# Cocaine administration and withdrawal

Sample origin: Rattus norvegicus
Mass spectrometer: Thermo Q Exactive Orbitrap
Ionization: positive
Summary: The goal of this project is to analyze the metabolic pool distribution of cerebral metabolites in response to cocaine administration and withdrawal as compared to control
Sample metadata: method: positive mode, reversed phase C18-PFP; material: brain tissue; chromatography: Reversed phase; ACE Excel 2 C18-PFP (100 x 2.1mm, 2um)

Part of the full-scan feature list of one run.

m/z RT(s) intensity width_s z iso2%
95.3 281 3.1e4 4 - -
707.4 281 3.1e4 2 1 -
479.1 281 3.0e4 2 - -
469.5 281 2.6e4 3 - -
590.8 282 9.0e4 3 - -
582.0 282 8.7e4 2 - -
575.1 282 6.2e4 2 - -
491.0 282 4.4e4 4 - -
722.8 282 3.7e4 2 - -
718.6 282 3.4e4 2 - -
484.6 282 2.7e4 4 - -
498.2 282 6.1e4 2 - -
744.9 282 4.2e4 2 - -
499.2 282 4.1e4 4 - -
492.7 282 3.7e4 2 - -
491.7 282 3.7e4 2 - -
734.0 282 3.6e4 3 1 -
435.2 282 3.5e4 3 - -
496.6 282 2.7e4 4 - -
489.1 282 2.5e4 6 - -
481.1 282 2.5e4 4 - -
749.2 283 9.5e4 2 1 -
596.2 283 8.7e4 2 1 -
592.8 283 8.0e4 2 - -
584.1 283 7.1e4 3 - -
604.5 283 6.8e4 4 - -
599.5 283 6.8e4 2 1 -
505.2 283 6.4e4 2 - -
589.1 283 5.5e4 3 - -
506.2 283 4.8e4 4 - -
760.7 283 3.8e4 2 - -
499.8 283 2.9e4 4 - -
493.7 283 2.7e4 4 - -
740.5 283 2.6e4 2 - -
505.8 283 9.9e4 3 - -
512.8 283 9.8e4 2 - -
605.0 283 7.8e4 3 1 -
608.4 283 7.1e4 2 - -
506.9 283 6.6e4 3 1 -
601.7 283 6.3e4 2 - -
